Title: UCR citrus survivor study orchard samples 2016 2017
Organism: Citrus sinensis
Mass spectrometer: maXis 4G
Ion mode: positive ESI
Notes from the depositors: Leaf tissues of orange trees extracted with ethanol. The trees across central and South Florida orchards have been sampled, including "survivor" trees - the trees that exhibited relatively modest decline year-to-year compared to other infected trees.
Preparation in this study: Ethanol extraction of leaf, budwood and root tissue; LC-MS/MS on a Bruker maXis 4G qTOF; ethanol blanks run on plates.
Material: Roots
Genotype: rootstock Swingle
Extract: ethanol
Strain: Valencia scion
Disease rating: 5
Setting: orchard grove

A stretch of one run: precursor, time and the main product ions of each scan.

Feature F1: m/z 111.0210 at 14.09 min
111.0188 28
109.0180 19
107.0108 9
106.0155 74
98.0003 7
97.0096 100
88.0034 34
78.9993 8

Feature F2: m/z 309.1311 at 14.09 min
309.1334 100
307.1922 5
307.1632 8
297.0640 7
294.0493 11
240.9690 9
239.1416 6
225.1133 7
222.9080 6
209.0534 7
193.0707 5
140.9037 7
82.9488 8
80.9493 15

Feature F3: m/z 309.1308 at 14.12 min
294.1239 60
291.1198 44
282.8354 52
262.8860 60
219.0206 38
195.0721 64
175.0121 40
174.0472 38
151.1455 84
142.0602 38
140.8904 48
90.9795 44
83.0880 40
80.9488 100

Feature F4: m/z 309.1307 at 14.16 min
309.1292 100
286.8947 7
270.2760 7
266.2813 11
232.1553 8
214.0827 8
199.0980 10
179.0710 7
172.9837 7
138.9042 9
131.0732 7
96.9216 7
90.9788 8
82.9448 7

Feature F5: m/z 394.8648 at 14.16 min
393.2965 24
393.2175 10
372.8397 10
285.1688 8
256.9150 9
241.0734 9
226.9496 100
220.9807 10
216.9230 8
184.8904 15
158.9645 50
117.9620 10
107.9671 9
90.9768 37

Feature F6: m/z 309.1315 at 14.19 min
309.1321 100
307.1420 5
295.1146 4
284.0059 5
247.8947 5
240.9500 6
201.1575 6
169.0020 5
160.0349 5
158.9630 4
107.9661 7
90.9795 14
82.9434 6
80.9455 5

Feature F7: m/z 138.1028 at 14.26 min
138.1010 100
122.0814 10

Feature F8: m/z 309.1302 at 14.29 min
309.1310 100
292.1984 5
280.1224 5
231.0916 5
227.0884 5
202.1472 7
184.0867 6
181.1240 8
173.0669 6
171.1100 6
140.9585 7
140.8979 7
90.9714 8
80.9478 21

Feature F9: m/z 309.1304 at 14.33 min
309.1288 100
307.2130 9
307.0672 11
281.8468 9
254.1325 11
240.9014 15
181.0408 9
175.9424 11
163.1145 15
158.9609 11
140.9061 25
128.1046 10
90.9780 24
82.9481 12

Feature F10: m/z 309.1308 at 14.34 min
309.1308 100
307.1667 13
307.1087 10
305.2456 8
268.3169 14
262.8832 8
242.0750 8
237.1514 8
189.0298 8
174.9370 9
138.9086 10
107.9662 10
90.9779 19
80.9462 11

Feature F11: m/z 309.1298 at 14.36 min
309.1325 100
256.1939 10
243.9400 8
242.9228 11
242.8271 8
238.9087 11
216.1316 8
172.9802 8
140.9709 10
135.0040 10
107.9684 8
90.9759 19
82.9471 8
80.9502 32

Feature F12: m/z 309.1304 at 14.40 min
309.1295 100
262.8776 12
230.8842 8
224.9617 11
222.9353 14
207.0162 7
206.0936 8
190.8817 9
184.8874 9
173.0642 9
158.9792 18
107.9502 8
90.9777 19
77.1076 14

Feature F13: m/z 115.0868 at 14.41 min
115.0859 100
104.9530 7
100.0075 10

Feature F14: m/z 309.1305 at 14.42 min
309.1309 100
307.1808 6
267.2839 4
247.0400 5
243.9505 6
242.0281 4
174.0005 4
173.1004 6
158.9617 4
140.8989 11
91.9799 5
90.9699 4
82.9462 8
80.9417 6

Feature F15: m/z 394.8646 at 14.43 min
393.2224 14
377.3259 11
327.9711 16
320.8637 10
285.9083 10
255.1247 10
226.9523 100
222.9927 11
201.1459 18
188.9039 11
172.9800 11
158.9644 52
107.9715 13
90.9772 67

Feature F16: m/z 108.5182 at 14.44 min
108.5199 71
99.5141 100
81.8232 89

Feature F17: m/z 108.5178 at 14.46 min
98.9506 100

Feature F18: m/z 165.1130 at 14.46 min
165.1113 100
148.0842 23
147.0885 9
134.9584 7
125.0844 25
124.0889 26
123.0899 15
123.0690 9
122.0631 9
121.0751 8
110.0834 8
108.0451 9
108.0083 7
83.0616 25

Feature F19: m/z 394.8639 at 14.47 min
393.3149 12
393.2231 15
354.9802 14
349.8817 11
331.0193 17
329.0435 12
274.9503 9
227.9606 16
226.9529 100
190.9719 19
190.9050 9
159.0128 10
158.9694 54
90.9780 50

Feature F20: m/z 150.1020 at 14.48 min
150.1004 100
135.1200 16
125.9732 17
124.0554 9
123.0924 28
122.0669 11
120.0840 14
110.0680 11
82.9424 8
81.0537 12
80.9481 24

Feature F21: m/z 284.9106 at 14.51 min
281.8931 12
236.8993 12
236.7420 9
233.9052 18
226.0675 9
216.9256 100
188.1236 8
177.1038 9
161.1106 10
138.0497 10
124.0877 12
90.9766 24
82.9445 9
80.9470 31

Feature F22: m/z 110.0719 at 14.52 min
110.0728 100
106.0149 18
100.0455 5
98.0089 5
97.0080 17
93.0477 4

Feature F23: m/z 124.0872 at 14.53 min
124.0870 100
124.0485 1
123.9647 2
123.0914 10

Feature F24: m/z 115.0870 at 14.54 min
115.0877 100
92.9500 9

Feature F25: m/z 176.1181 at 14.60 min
161.0946 42
160.1069 74
159.0975 66
148.0996 44
146.0852 90
145.0757 100
136.1118 62
134.0593 48
131.0740 66
122.0783 62
119.0607 52
118.0907 96
97.0763 66

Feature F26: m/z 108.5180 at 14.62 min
98.0134 100

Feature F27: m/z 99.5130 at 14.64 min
98.0072 17
97.0097 100
88.0053 26

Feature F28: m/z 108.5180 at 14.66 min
106.0134 12
105.0157 5
98.9489 4
98.0143 100
97.0126 4
96.0098 18
94.0842 6
88.0057 8
87.0043 46
82.9973 5
79.0005 4
77.9995 4

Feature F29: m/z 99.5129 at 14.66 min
98.0081 13
97.0103 100
96.0108 10
88.0047 33
87.0055 7

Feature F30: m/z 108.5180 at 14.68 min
104.0362 9
100.0238 4
99.0161 5
98.0141 89
97.0106 4
96.0099 80
95.9863 4
95.0087 5
88.0074 7
87.0050 100
86.0076 7
77.9970 6

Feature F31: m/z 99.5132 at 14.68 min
98.0078 26
97.0100 100
96.0085 18
88.0049 37
87.0053 8

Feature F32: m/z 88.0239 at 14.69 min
86.0043 59
85.9878 44
77.9975 100

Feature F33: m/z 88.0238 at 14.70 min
86.0077 64
85.0112 50
78.0003 100
77.0194 44

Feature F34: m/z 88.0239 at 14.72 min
86.0062 100
77.9984 56

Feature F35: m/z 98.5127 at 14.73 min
97.0109 11
96.0098 84
95.0113 8
90.9475 6
88.0227 4
87.0045 100
86.0076 15

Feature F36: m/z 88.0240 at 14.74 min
86.0074 100
84.8924 22
77.9993 20

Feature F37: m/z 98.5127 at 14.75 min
96.0096 100
90.9480 10
87.0048 84
86.0058 4
77.9998 5

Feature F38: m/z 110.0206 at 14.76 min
110.0201 15
105.0156 13
99.0140 22
98.0149 7
97.0102 7
96.0099 85
95.0126 4
88.0048 5
87.0047 100
86.0077 6
77.9996 6

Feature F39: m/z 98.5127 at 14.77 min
97.0083 8
96.0098 100
90.9466 7
87.0050 98
86.0070 5

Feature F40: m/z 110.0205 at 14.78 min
110.0207 15
105.0154 8
99.0133 24
98.0140 5
97.0099 7
96.0101 87
87.0049 100
86.0068 9
77.9990 6

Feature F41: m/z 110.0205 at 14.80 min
110.0205 20
105.0148 9
99.0133 18
98.0145 8
97.0118 7
96.0101 85
95.0121 6
87.0049 100
86.0073 9
77.9987 4

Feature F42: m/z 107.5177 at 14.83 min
104.0070 13
102.9509 10
97.9541 11
97.0067 36
96.0094 26
95.0152 48
94.9945 15
93.0201 18
88.0061 11
87.0059 13
86.0066 100
76.9995 23

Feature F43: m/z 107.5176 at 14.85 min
99.9512 10
98.0153 7
97.0160 13
97.0022 9
96.0073 13
95.0141 100
90.9265 12
87.0042 13
86.0066 44

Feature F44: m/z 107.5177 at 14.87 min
104.0184 25
103.9577 19
97.0103 50
96.1132 26
95.0148 70
90.9493 21
87.0025 49
86.0076 100
78.9975 17

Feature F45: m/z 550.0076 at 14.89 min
545.9544 4
539.0064 6
538.5020 15
537.9916 4
537.0025 7
527.4941 38
526.9918 100
526.5038 6
526.0004 8
518.9831 4
321.9315 5
133.9696 25
115.9588 17

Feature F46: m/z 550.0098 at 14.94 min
543.9606 6
538.5028 22
536.9980 5
527.9897 7
527.4879 34
526.9931 100
526.0001 7
250.9157 6
247.9320 7
175.9879 4
151.9809 12
133.9708 26
115.9609 13
113.9626 5

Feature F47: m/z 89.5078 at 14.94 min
87.0048 100
78.0007 7

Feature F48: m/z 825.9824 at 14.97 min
724.1314 44
695.9527 53
694.9543 45
693.9448 42
581.9427 100
419.9344 42
358.8868 52
337.9034 78
272.9596 45
265.9004 68
264.8923 68
263.9031 54
262.8911 45
92.0312 66

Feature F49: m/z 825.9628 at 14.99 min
825.9635 100
693.9332 10
583.9240 8
581.9397 23
561.9269 5
469.9102 8
467.9250 6
449.9111 5
357.9087 5
337.9031 7
304.0654 5
265.8967 6
263.9070 8
246.9211 5

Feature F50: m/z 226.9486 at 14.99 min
214.0686 17
204.9675 70
187.0414 21
186.9569 100
181.9492 20
175.0415 15
163.9421 25
159.9680 18
153.9539 17
145.9315 21
142.9722 14
119.9513 21
118.9439 22
113.9641 31

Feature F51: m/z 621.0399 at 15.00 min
589.3401 50
574.9948 67
573.0276 48
567.0531 60
565.3859 56
563.8585 94
558.6516 92
556.1924 60
540.0153 38
532.9907 71
520.9766 44
473.7690 100
415.9603 46
351.9509 42

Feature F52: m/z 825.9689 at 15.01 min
825.9677 100
748.6273 7
693.9387 13
581.9382 8
469.9275 5
451.9071 5
355.9061 5
337.8990 6
321.9319 7
317.9383 6
265.9000 5
263.9042 17
201.9174 6
165.9438 6

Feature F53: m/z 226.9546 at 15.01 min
204.9689 32
186.9559 74
181.9525 83
179.9600 25
175.0415 20
171.0433 25
163.9399 100
147.0450 21
146.9624 26
136.9542 32
128.9441 21
119.9524 27
118.9418 29
114.9710 26
